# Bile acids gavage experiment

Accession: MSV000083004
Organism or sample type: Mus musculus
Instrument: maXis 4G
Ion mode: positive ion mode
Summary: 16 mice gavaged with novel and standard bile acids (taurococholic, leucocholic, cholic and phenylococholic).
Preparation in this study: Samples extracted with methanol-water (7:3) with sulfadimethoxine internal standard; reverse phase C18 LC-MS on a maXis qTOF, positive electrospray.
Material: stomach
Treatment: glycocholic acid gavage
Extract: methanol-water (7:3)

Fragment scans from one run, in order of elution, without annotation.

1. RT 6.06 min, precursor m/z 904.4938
dominant [>40%]: 490.2888
intermediate [10-40%]: 431.2068 / 491.2907 / 494.3320
minor [<10%]: 120.0778 / 184.0733 / 381.1930 / 437.1767 / 492.2798 / 516.3203

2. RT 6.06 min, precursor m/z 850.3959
dominant [>40%]: 437.1881
intermediate [10-40%]: 119.0854 / 438.2004 / 604.3123
minor [<10%]: 86.0986 / 152.0723 / 439.1983 / 516.3234 / 540.3032 / 605.3214

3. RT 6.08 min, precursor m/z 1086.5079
dominant [>40%]: 516.3082
intermediate [10-40%]: 152.0697 / 438.3005 / 517.3123 / 518.3234 / 540.3125 / 546.3154 / 564.3282 / 600.3466 / 1086.5155

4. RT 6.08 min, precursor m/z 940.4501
dominant [>40%]: 516.3023 / 518.3176 / 532.2995
intermediate [10-40%]: 313.2738 / 454.2901 / 517.3113 / 519.3265 / 533.3105 / 562.3103 / 580.3202

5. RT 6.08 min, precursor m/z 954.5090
dominant [>40%]: 540.3042 / 541.3066
intermediate [10-40%]: 481.2336 / 516.2953 / 540.2336
minor [<10%]: 104.1082 / 184.0736 / 300.1295 / 542.3162 / 814.9367

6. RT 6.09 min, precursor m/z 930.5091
dominant [>40%]: 104.1082 / 516.3028 / 518.3226 / 540.3022
intermediate [10-40%]: 184.0721 / 457.2242 / 490.2894 / 517.2981 / 519.3235 / 541.3131

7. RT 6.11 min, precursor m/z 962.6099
dominant [>40%]: 540.3065
intermediate [10-40%]: 104.1061 / 454.3296 / 476.3084 / 541.3070 / 542.3259
minor [<10%]: 339.2876 / 477.3171 / 481.2350 / 543.3301

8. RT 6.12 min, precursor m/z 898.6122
dominant [>40%]: 476.3093
intermediate [10-40%]: 417.2350 / 477.3134
minor [<10%]: 104.1084 / 184.0748 / 311.2549 / 454.3227 / 474.2655 / 490.2869 / 516.2987

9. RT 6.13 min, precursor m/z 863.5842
dominant [>40%]: 454.3272
intermediate [10-40%]: 104.1066 / 311.2560 / 410.2623 / 434.2645 / 452.2753 / 454.2261 / 455.3294 / 476.3085
minor [<10%]: 216.0610

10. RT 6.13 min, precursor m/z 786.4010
dominant [>40%]: 152.0703 / 184.0720 / 540.3051
intermediate [10-40%]: 140.0698 / 188.0890 / 220.0344 / 276.0626 / 476.3101 / 541.3119 / 570.3224

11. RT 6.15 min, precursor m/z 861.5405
dominant [>40%]: 452.3095 / 453.3138
intermediate [10-40%]: 104.1072 / 410.2713 / 454.3270 / 474.2995 / 516.3013
minor [<10%]: 240.1018 / 457.2332 / 476.3148

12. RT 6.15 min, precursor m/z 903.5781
dominant [>40%]: 452.3102
intermediate [10-40%]: 104.1075 / 453.3136 / 454.3255 / 494.3203 / 516.3067
minor [<10%]: 184.0734 / 474.2947 / 476.3133 / 495.3271

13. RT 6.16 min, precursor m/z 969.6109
dominant [>40%]: 516.3037
intermediate [10-40%]: 104.1070 / 452.3098 / 474.2938 / 475.2925 / 476.3070 / 517.3079 / 518.3167 / 967.6074
minor [<10%]: 457.2279

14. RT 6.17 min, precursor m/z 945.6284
dominant [>40%]: 452.3108 / 494.3217
intermediate [10-40%]: 104.1073 / 184.0720 / 453.3161 / 454.3252 / 495.3242 / 945.6296
minor [<10%]: 455.3299 / 476.3109

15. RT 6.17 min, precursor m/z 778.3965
dominant [>40%]: 313.2711 / 532.3011
intermediate [10-40%]: 140.0720 / 152.0704 / 188.0916 / 220.0365 / 314.2743 / 514.2906 / 533.3077 / 580.3252

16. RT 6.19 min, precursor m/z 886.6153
dominant [>40%]: 494.3213
intermediate [10-40%]: 184.0728 / 495.3222
minor [<10%]: 104.1070 / 457.2316 / 474.2897 / 476.3124 / 496.3268 / 516.3024 / 517.3065

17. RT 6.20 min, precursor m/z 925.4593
dominant [>40%]: 516.3036
intermediate [10-40%]: 152.0701 / 438.2955 / 517.3087 / 546.3177 / 564.3282
minor [<10%]: 294.0742 / 518.3091 / 547.3194 / 922.0089

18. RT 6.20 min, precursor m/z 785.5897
dominant [>40%]: 184.0710 / 357.2747
intermediate [10-40%]: 358.2796 / 415.2191 / 474.2863 / 516.3081 / 540.3008
minor [<10%]: 339.2636 / 375.2885 / 457.2328

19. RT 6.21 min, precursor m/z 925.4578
dominant [>40%]: 516.3054
intermediate [10-40%]: 438.2952 / 517.3097 / 546.3154 / 564.3277 / 922.0101
minor [<10%]: 152.0706 / 474.2916 / 518.3135 / 547.3181

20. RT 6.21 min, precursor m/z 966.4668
dominant [>40%]: 516.3027 / 558.3132
intermediate [10-40%]: 104.1072 / 339.2867 / 457.2238 / 474.2987 / 517.3026 / 559.3179 / 588.3278 / 606.3438

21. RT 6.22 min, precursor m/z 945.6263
dominant [>40%]: 452.3093 / 494.3206
intermediate [10-40%]: 104.1094 / 184.0731 / 453.3120 / 454.3240 / 495.3238 / 516.2979 / 517.3134 / 945.6329

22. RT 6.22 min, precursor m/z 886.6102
dominant [>40%]: 104.1081 / 494.3209 / 495.3233 / 516.3051
intermediate [10-40%]: 184.0736 / 457.2302 / 474.2935 / 517.3090
minor [<10%]: 415.2396 / 475.2994

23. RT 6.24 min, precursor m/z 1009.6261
dominant [>40%]: 516.3035
intermediate [10-40%]: 104.1056 / 457.2293 / 494.3198 / 517.3093
minor [<10%]: 313.2698 / 458.2238 / 474.2930 / 519.3228 / 616.3498

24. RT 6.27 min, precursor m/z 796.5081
dominant [>40%]: 457.2303 / 516.3046
intermediate [10-40%]: 104.1091 / 184.0713 / 517.3079
minor [<10%]: 129.1049 / 458.2256 / 459.2482 / 504.3140 / 542.3186

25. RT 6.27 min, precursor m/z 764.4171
dominant [>40%]: 152.0695 / 516.3055
intermediate [10-40%]: 122.0594 / 276.0645 / 438.2942 / 517.3075 / 518.3212 / 519.3226 / 546.3180
minor [<10%]: 220.0374

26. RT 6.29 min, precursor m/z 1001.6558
dominant [>40%]: 184.0735 / 482.3248 / 520.3367
intermediate [10-40%]: 104.1078 / 185.0775 / 480.3392 / 483.3289 / 521.3364 / 542.3210 / 1001.6680

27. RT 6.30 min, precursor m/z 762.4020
dominant [>40%]: 516.3054
intermediate [10-40%]: 152.0703 / 220.0350 / 276.0607 / 517.3085 / 546.3168 / 564.3273
minor [<10%]: 122.0605 / 188.0909 / 438.2948

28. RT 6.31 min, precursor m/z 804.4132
dominant [>40%]: 339.2881 / 558.3179
intermediate [10-40%]: 152.0695 / 220.0348 / 340.2909 / 540.3064 / 559.3227 / 588.3278 / 606.3378 / 768.3923

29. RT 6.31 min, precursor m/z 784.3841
dominant [>40%]: 184.0719 / 390.1367 / 470.1002 / 784.3863
intermediate [10-40%]: 104.1084 / 391.1339 / 408.1438 / 417.2380 / 504.3047 / 586.3103

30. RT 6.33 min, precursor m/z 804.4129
dominant [>40%]: 339.2874 / 558.3164 / 559.3178
intermediate [10-40%]: 140.0707 / 152.0693 / 188.0904 / 220.0362 / 340.2906 / 540.3035 / 588.3252

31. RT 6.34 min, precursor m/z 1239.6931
dominant [>40%]: 516.3049 / 762.4017
intermediate [10-40%]: 478.3273 / 479.3264 / 482.3270 / 726.3709 / 744.3908 / 745.3890 / 763.4053 / 764.4079

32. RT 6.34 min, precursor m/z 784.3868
dominant [>40%]: 184.0732 / 390.1372
intermediate [10-40%]: 305.0750 / 408.1431 / 417.2308 / 504.3096 / 784.3876
minor [<10%]: 391.1500 / 483.2440 / 541.3042

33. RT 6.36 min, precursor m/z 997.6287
dominant [>40%]: 520.3377
intermediate [10-40%]: 478.3262 / 521.3420
minor [<10%]: 104.1080 / 184.0727 / 479.3322 / 480.3423 / 482.3258 / 522.3431 / 542.3254

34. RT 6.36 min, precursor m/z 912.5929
dominant [>40%]: 520.3367 / 542.3207
intermediate [10-40%]: 104.1079 / 184.0725 / 483.2435 / 521.3397 / 543.3218
minor [<10%]: 337.2648 / 484.2647 / 522.3393

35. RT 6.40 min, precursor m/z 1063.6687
dominant [>40%]: 520.3379 / 542.3199 / 544.3369
intermediate [10-40%]: 104.1081 / 483.2473 / 521.3406 / 543.3211 / 545.3407 / 1061.6571 / 1063.6768

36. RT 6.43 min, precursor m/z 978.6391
dominant [>40%]: 520.3368 / 521.3411 / 542.3162
intermediate [10-40%]: 104.1070 / 184.0734 / 483.2458 / 522.3447 / 543.3206 / 544.3270
minor [<10%]: 313.2694

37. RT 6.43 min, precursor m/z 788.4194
dominant [>40%]: 542.3230
intermediate [10-40%]: 104.1057 / 152.0689 / 184.0719 / 276.0619 / 483.2445 / 520.3356 / 543.3284 / 572.3382 / 590.3383

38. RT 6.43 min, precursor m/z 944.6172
dominant [>40%]: 520.3345 / 521.3419
intermediate [10-40%]: 184.0730 / 542.3138
minor [<10%]: 104.1076 / 466.3347 / 468.3419 / 480.3371 / 490.3216 / 522.3455

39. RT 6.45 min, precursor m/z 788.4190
dominant [>40%]: 542.3221
intermediate [10-40%]: 152.0702 / 184.0726 / 483.2454 / 543.3207
minor [<10%]: 104.1089 / 276.0631 / 464.3178 / 544.3279 / 590.3406

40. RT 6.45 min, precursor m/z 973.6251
dominant [>40%]: 184.0721 / 520.3398
intermediate [10-40%]: 104.1067 / 466.3307 / 496.3373 / 497.3408 / 508.3360 / 518.3181 / 521.3418
minor [<10%]: 542.3218

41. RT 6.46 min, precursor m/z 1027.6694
dominant [>40%]: 184.0749 / 508.3356 / 518.3163 / 520.3352
intermediate [10-40%]: 496.3319 / 519.3202 / 521.3408 / 530.3213 / 542.3179 / 1027.6667

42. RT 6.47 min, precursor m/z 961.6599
dominant [>40%]: 184.0725 / 466.3267 / 496.3374
intermediate [10-40%]: 467.3304 / 468.3411 / 497.3414
minor [<10%]: 104.1087 / 185.0763 / 498.3465 / 961.6692

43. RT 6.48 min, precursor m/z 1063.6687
dominant [>40%]: 184.0730 / 466.3261 / 496.3371 / 518.3228 / 568.3351
intermediate [10-40%]: 497.3423 / 520.3350 / 542.3176 / 564.3290 / 600.3566

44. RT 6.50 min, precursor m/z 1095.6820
dominant [>40%]: 496.3367
intermediate [10-40%]: 184.0726 / 497.3403
minor [<10%]: 498.3436

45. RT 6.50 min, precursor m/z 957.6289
dominant [>40%]: 184.0722 / 496.3379
intermediate [10-40%]: 497.3410 / 518.3185
minor [<10%]: 185.0764 / 466.3252 / 478.3186 / 498.3465 / 519.3226 / 520.3333

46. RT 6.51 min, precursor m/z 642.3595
dominant [>40%]: 188.0906 / 339.2861
intermediate [10-40%]: 140.0703 / 152.0702 / 206.1003 / 340.2885 / 540.3048 / 558.3167
minor [<10%]: 220.0343 / 294.0724

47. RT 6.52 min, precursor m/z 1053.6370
dominant [>40%]: 600.3477
intermediate [10-40%]: 516.3045 / 564.3259 / 582.3363 / 601.3517
minor [<10%]: 517.3082 / 546.3144 / 565.3295 / 583.3420 / 602.3563

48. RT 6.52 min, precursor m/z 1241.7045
dominant [>40%]: 600.3517 / 642.3568
intermediate [10-40%]: 184.0731 / 496.3444 / 497.3389 / 516.3001 / 564.3241 / 601.3592 / 624.3529 / 643.3626

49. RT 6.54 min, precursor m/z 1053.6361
dominant [>40%]: 516.3060 / 600.3486
intermediate [10-40%]: 517.3115 / 564.3280 / 582.3381 / 601.3528
minor [<10%]: 546.3187 / 565.3298 / 583.3417 / 602.3561

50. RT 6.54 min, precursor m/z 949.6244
dominant [>40%]: 184.0725 / 496.3369
intermediate [10-40%]: 497.3406
minor [<10%]: 185.0765 / 478.3259 / 498.3431

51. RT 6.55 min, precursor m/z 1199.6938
dominant [>40%]: 496.3391 / 600.3469
intermediate [10-40%]: 516.3004 / 518.3171 / 520.3426 / 564.3210 / 582.3390 / 601.3486
minor [<10%]: 497.3439 / 602.3620

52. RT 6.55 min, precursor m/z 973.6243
dominant [>40%]: 518.3197 / 520.3356
intermediate [10-40%]: 184.0728 / 459.2471 / 519.3197 / 521.3411
minor [<10%]: 104.1067 / 460.2551 / 496.3365 / 497.3384

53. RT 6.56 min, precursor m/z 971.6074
dominant [>40%]: 518.3197
intermediate [10-40%]: 104.1068 / 496.3352 / 519.3251 / 520.3350
minor [<10%]: 184.0722 / 459.2457 / 460.2531 / 497.3438 / 521.3345

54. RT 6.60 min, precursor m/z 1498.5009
dominant [>40%]: 991.6724 / 992.6709
intermediate [10-40%]: 993.6763
minor [<10%]: 1015.6724

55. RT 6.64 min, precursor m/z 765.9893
dominant [>40%]: 518.3181
intermediate [10-40%]: 104.1075 / 184.0730 / 496.3362 / 519.3221
minor [<10%]: 459.2456 / 497.3495 / 520.3251 / 522.3557 / 544.3343

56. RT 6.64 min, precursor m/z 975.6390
dominant [>40%]: 496.3383
intermediate [10-40%]: 184.0732 / 497.3426 / 518.3194 / 519.3202 / 522.3538
minor [<10%]: 104.1080 / 478.3312 / 498.3443 / 523.3502

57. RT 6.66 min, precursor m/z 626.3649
dominant [>40%]: 122.0605 / 152.0694 / 188.0911 / 220.0356 / 276.0616 / 542.3231
intermediate [10-40%]: 140.0703 / 170.0807 / 189.0901 / 543.3248

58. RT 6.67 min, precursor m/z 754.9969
dominant [>40%]: 496.3366 / 518.3192
intermediate [10-40%]: 104.1072 / 184.0733 / 459.2446 / 497.3414 / 519.3215
minor [<10%]: 460.2481 / 498.3421 / 520.3259

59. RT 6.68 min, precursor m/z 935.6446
dominant [>40%]: 496.3371
intermediate [10-40%]: 184.0730 / 497.3394
minor [<10%]: 104.1074 / 478.3283 / 480.3091 / 498.3428

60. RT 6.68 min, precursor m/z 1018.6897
dominant [>40%]: 184.0722 / 496.3386 / 518.3187 / 519.3242 / 522.3536
intermediate [10-40%]: 104.1078 / 497.3411 / 520.3259 / 523.3574 / 1018.6929

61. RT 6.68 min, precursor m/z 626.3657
dominant [>40%]: 188.0902 / 220.0339 / 276.0630 / 542.3194
intermediate [10-40%]: 122.0613 / 134.0598 / 140.0700 / 152.0724 / 206.1012 / 543.3231

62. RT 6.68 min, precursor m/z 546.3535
dominant [>40%]: 184.0714
intermediate [10-40%]: 104.1061 / 146.9804
minor [<10%]: 86.0961 / 124.9982 / 185.0732 / 258.1035 / 339.2853 / 485.2594 / 546.3560

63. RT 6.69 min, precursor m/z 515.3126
dominant [>40%]: 459.2449
intermediate [10-40%]: 104.1074
minor [<10%]: 146.9818 / 258.1083 / 313.2713 / 460.2519

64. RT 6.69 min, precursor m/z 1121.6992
dominant [>40%]: 496.3396
intermediate [10-40%]: 497.3408 / 518.3226
minor [<10%]: 104.1066 / 184.0681 / 496.2663 / 498.3377 / 519.3337 / 520.3270 / 522.3457

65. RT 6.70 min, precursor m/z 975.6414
dominant [>40%]: 482.4503 / 496.4324
intermediate [10-40%]: 483.4544 / 497.4365
minor [<10%]: 104.1280 / 184.1073 / 478.4174 / 498.4387

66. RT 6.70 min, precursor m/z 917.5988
dominant [>40%]: 339.3517 / 438.3788 / 480.3974 / 482.4500
intermediate [10-40%]: 439.3843 / 462.3835 / 481.4012 / 483.4534
minor [<10%]: 104.1278 / 340.3556

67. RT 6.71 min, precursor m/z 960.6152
dominant [>40%]: 482.4503 / 522.4525
intermediate [10-40%]: 104.1277 / 184.1076 / 480.3984 / 483.4546 / 523.4559
minor [<10%]: 339.3519 / 481.4011 / 524.4570

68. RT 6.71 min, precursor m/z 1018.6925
dominant [>40%]: 496.4317 / 522.4525
intermediate [10-40%]: 104.1277 / 184.1071 / 497.4359 / 523.4551
minor [<10%]: 498.4375 / 504.4340 / 524.4575 / 625.5711

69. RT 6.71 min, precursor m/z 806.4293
dominant [>40%]: 341.3687 / 560.4410
intermediate [10-40%]: 152.0995 / 184.1077 / 188.1295 / 220.0741 / 342.3706 / 438.3830 / 542.4306 / 561.4413

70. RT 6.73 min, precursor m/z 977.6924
dominant [>40%]: 482.5421 / 496.5265
intermediate [10-40%]: 483.5453 / 497.5314 / 544.5440
minor [<10%]: 184.1423 / 480.5213 / 484.5491 / 498.5325 / 522.5502

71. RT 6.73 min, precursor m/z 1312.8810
dominant [>40%]: 438.4631
intermediate [10-40%]: 439.4673 / 875.9218
minor [<10%]: 440.4726 / 876.9290

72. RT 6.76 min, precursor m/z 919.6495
dominant [>40%]: 480.5277
intermediate [10-40%]: 481.5314 / 482.5409
minor [<10%]: 483.5470

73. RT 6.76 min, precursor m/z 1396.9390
dominant [>40%]: 480.5272 / 522.5536 / 960.0455
intermediate [10-40%]: 481.5324 / 523.5560 / 961.0472 / 962.0518
minor [<10%]: 482.5440 / 917.9916 / 963.0667

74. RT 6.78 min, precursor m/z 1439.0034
dominant [>40%]: 960.0515 / 961.0514 / 1002.0792 / 1003.0798
intermediate [10-40%]: 480.5268 / 481.5370 / 522.5548 / 962.0570 / 1004.0869
minor [<10%]: 963.0601

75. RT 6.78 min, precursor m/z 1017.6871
dominant [>40%]: 496.5298 / 522.5544
intermediate [10-40%]: 184.1412 / 480.5251 / 497.5341 / 523.5549
minor [<10%]: 478.5113 / 502.5159 / 524.5721 / 544.5624

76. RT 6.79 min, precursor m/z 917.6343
dominant [>40%]: 480.4354
intermediate [10-40%]: 481.4396 / 482.4488
minor [<10%]: 104.1278 / 483.4532

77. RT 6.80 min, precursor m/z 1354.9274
dominant [>40%]: 480.4346
intermediate [10-40%]: 481.4389 / 482.4496
minor [<10%]: 438.3803 / 483.4607 / 917.7960

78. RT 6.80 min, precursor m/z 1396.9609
dominant [>40%]: 522.4534
intermediate [10-40%]: 480.4353 / 523.4584
minor [<10%]: 438.3800 / 481.4401 / 482.4497 / 524.4596 / 959.8727 / 960.8680 / 961.8854

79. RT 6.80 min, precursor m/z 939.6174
dominant [>40%]: 502.4218
intermediate [10-40%]: 104.1286 / 443.3367 / 480.4384 / 497.4386 / 503.4265 / 504.4296
minor [<10%]: 482.4558 / 496.4334 / 498.4429

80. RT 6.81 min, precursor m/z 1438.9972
dominant [>40%]: 480.4341 / 522.4548 / 1001.8874 / 1002.8857
intermediate [10-40%]: 482.4478 / 496.4348 / 523.4598 / 959.8618 / 960.8690 / 1003.8922

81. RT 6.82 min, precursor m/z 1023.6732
dominant [>40%]: 502.3224 / 544.3361
intermediate [10-40%]: 104.1072 / 480.3426 / 485.2611 / 503.3286 / 504.3422 / 522.3540 / 545.3384 / 1023.6727

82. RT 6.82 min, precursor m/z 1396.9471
dominant [>40%]: 480.3435 / 522.3530
intermediate [10-40%]: 481.3466 / 523.3575 / 959.6821 / 960.6824
minor [<10%]: 482.3565 / 496.3358 / 524.3640 / 961.6875

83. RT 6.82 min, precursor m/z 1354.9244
dominant [>40%]: 480.3425
intermediate [10-40%]: 481.3480 / 482.3556
minor [<10%]: 438.2961

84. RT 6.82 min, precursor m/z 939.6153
dominant [>40%]: 502.3239
intermediate [10-40%]: 104.1074 / 443.2494 / 480.3401 / 503.3255 / 504.3371
minor [<10%]: 444.2534 / 481.3495 / 496.3369 / 497.3423

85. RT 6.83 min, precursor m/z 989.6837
dominant [>40%]: 480.3419 / 522.3527
intermediate [10-40%]: 104.1085 / 184.0718 / 481.3447 / 482.3559 / 496.3377 / 502.3241 / 510.3520 / 523.3553

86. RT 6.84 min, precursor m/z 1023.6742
dominant [>40%]: 502.3257 / 544.3348
intermediate [10-40%]: 104.1084 / 184.0744 / 480.3370 / 503.3242 / 522.3530 / 545.3378 / 1023.6705
minor [<10%]: 485.2594

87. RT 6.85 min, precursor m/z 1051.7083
dominant [>40%]: 480.3427 / 572.3703
intermediate [10-40%]: 481.3471 / 502.3225 / 544.3358 / 573.3700 / 1051.7058
minor [<10%]: 104.1062 / 482.3623 / 522.3596

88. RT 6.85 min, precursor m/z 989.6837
dominant [>40%]: 480.3413 / 522.3530 / 523.3553
intermediate [10-40%]: 104.1081 / 184.0713 / 481.3473 / 496.3379 / 508.3692 / 510.3510 / 524.3588

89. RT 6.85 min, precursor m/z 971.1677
dominant [>40%]: 480.3406 / 502.3239
intermediate [10-40%]: 464.3062 / 496.3393 / 503.3237 / 504.3351 / 508.3755 / 510.3543 / 522.3591 / 544.3323

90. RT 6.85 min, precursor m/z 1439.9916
dominant [>40%]: 480.3442 / 481.3441
intermediate [10-40%]: 482.3588 / 496.3442 / 522.3564 / 523.3434 / 959.6758 / 960.7026 / 975.6757 / 1001.6754

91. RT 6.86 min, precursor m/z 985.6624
dominant [>40%]: 522.3531
intermediate [10-40%]: 104.1081 / 480.3410 / 481.3462 / 502.3242 / 503.3272 / 504.3362 / 508.3741 / 523.3558
minor [<10%]: 184.0726

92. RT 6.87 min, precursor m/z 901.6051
dominant [>40%]: 438.2952 / 464.3117
intermediate [10-40%]: 284.2919 / 439.2995 / 465.3162
minor [<10%]: 266.2811 / 292.2994 / 310.3091 / 420.2834 / 446.2977

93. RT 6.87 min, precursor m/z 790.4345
dominant [>40%]: 544.3367
intermediate [10-40%]: 134.0594 / 152.0717 / 184.0729 / 188.0915 / 276.0617 / 466.3255 / 545.3392
minor [<10%]: 140.0709 / 206.1008

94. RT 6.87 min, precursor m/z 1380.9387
dominant [>40%]: 480.3439
intermediate [10-40%]: 438.2920 / 481.3486
minor [<10%]: 464.3189 / 465.3361 / 482.3477 / 502.3131 / 504.3395 / 508.3733 / 522.3564

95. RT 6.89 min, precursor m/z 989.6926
dominant [>40%]: 480.3422 / 510.3527 / 522.3506
intermediate [10-40%]: 104.1075 / 481.3456 / 482.3567 / 508.3732 / 511.3558 / 523.3584 / 989.7022

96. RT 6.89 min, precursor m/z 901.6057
dominant [>40%]: 438.2935 / 464.3104
intermediate [10-40%]: 104.1079 / 310.3092 / 439.2956 / 465.3161 / 466.3206 / 473.2644 / 502.3271 / 532.3304

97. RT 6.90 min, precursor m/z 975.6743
dominant [>40%]: 480.3426 / 510.3538
intermediate [10-40%]: 104.1076 / 184.0726 / 481.3456 / 496.3414 / 508.3727 / 511.3572
minor [<10%]: 497.3466 / 975.6716

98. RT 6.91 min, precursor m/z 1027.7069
dominant [>40%]: 480.3427 / 548.3694
intermediate [10-40%]: 104.1077 / 481.3446 / 482.3546 / 502.3252 / 544.3328 / 549.3739 / 1027.7087
minor [<10%]: 522.3561

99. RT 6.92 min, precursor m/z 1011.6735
dominant [>40%]: 548.3673
intermediate [10-40%]: 502.3262 / 549.3731 / 570.3505
minor [<10%]: 184.0702 / 438.2969 / 480.3434 / 504.3402 / 532.3363 / 544.3408

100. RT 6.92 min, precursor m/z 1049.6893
dominant [>40%]: 104.1080 / 502.3238 / 570.3549
intermediate [10-40%]: 480.3412 / 503.3291 / 506.3594 / 544.3297 / 548.3649 / 571.3580 / 1049.6949
